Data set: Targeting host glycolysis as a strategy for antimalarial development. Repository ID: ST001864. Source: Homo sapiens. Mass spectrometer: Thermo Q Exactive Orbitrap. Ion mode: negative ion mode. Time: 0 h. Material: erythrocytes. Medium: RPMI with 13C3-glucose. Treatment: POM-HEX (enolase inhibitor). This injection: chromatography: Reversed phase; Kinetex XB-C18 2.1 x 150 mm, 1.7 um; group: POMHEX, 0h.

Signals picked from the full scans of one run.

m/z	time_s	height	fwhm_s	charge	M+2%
68.013	94	1.2e6	10	-	-
180.066	94	4.4e5	5	-	-
272.099	94	2.5e5	4	1	16
135.030	94	1.5e5	5	-	-
212.090	94	1.4e5	5	-	-
228.064	94	1.1e5	5	-	-
258.083	94	5.3e4	4	-	-
307.047	94	4.0e4	4	-	-
230.088	94	3.3e4	3	-	-
198.074	94	3.2e4	4	-	-
170.079	94	3.0e4	4	-	-
214.048	94	2.6e4	3	-	-
217.020	94	2.0e4	17	-	-
116.923	94	1.6e4	20	-	-
196.061	94	1.4e4	5	-	-
288.077	94	2.6e4	4	-	-
306.049	94	2.5e4	4	-	-
146.081	94	1.8e4	4	-	-
373.209	95	3.3e4	9	-	-
174.933	95	2.5e4	17	-	-
113.059	95	1.0e4	8	-	-
116.924	95	1.0e4	6	-	-
83.023	96	1.3e6	5	-	-
85.003	96	7.7e5	8	-	-
75.007	96	6.8e5	12	-	-
98.023	96	6.4e5	9	-	-
136.050	96	7.7e4	4	-	-
130.040	96	1.3e4	5	-	-
155.070	96	1.0e4	10	-	-
168.077	97	1.6e4	21	-	-
136.050	98	9.0e4	5	-	-
359.015	98	2.9e4	22	-	-
60.016	99	1.8e6	3	-	-
215.004	99	1.2e4	13	-	-
125.023	99	1.1e4	21	-	-
68.013	100	1.3e6	2	-	-
83.023	100	1.1e6	2	-	-
60.016	101	1.4e6	5	-	-
178.050	101	1.7e4	12	-	-
207.967	102	9.8e3	72	-	-
60.016	104	1.4e6	10	-	-
75.007	104	7.9e5	12	-	-
89.023	104	5.4e5	65	-	-
74.023	104	2.6e5	13	-	-
136.050	104	1.0e5	6	-	-
159.101	104	1.0e4	16	-	-
152.070	106	1.2e4	10	-	-
219.007	107	1.2e4	19	-	-
165.058	107	1.1e4	53	-	-
60.987	107	9.6e3	7	-	-
136.050	109	1.0e5	11	-	-
168.065	109	2.0e4	21	-	-
68.013	110	1.5e6	12	-	-
85.003	110	9.1e5	9	-	-
182.045	110	1.2e4	9	-	-
254.959	110	1.1e4	30	-	-
138.055	111	1.5e5	8	1	-
91.029	111	1.1e5	30	-	-
233.867	111	9.4e3	5	-	-
175.995	112	1.1e4	61	-	-
162.055	113	9.6e3	18	-	-
96.968	114	4.7e5	9	-	-
83.023	115	1.4e6	7	-	-
85.003	115	8.3e5	6	-	-
74.023	115	2.4e5	6	-	-
109.998	115	9.7e3	58	-	-
68.013	115	1.5e6	6	-	-
75.007	115	8.0e5	9	-	-
237.974	115	1.2e4	16	-	-
60.016	119	1.6e6	3	1	-
65.997	119	3.0e5	30	-	-
426.022	119	3.6e4	35	-	-
161.011	119	1.2e4	26	-	-
185.081	119	1.0e4	24	-	-
75.007	119	8.0e5	10	-	-
60.016	120	1.5e6	9	1	-
202.029	121	1.4e4	9	-	-
102.063	122	1.4e4	28	-	-
68.013	123	1.5e6	8	-	-
60.016	123	1.6e6	12	-	-
225.088	124	1.1e4	32	-	-
68.013	125	1.4e6	6	-	-
73.039	126	9.7e3	17	-	-
60.018	127	2.6e4	3	-	-
60.987	127	1.1e4	18	-	-
149.023	128	9.4e3	51	-	-
83.023	130	1.4e6	14	-	-
74.023	130	2.4e5	4	-	-
85.003	130	8.9e5	17	-	-
98.023	130	8.1e5	53	-	-
60.016	133	1.3e6	3	-	-
74.023	134	2.5e5	6	-	-
75.007	135	8.6e5	6	-	-
260.104	135	1.0e4	20	-	-
246.074	141	1.0e4	21	-	-
68.013	142	1.5e6	4	-	-
74.023	142	2.5e5	6	-	-
61.019	142	1.6e4	18	-	-
83.023	142	1.3e6	6	-	-
85.003	142	8.3e5	6	-	-
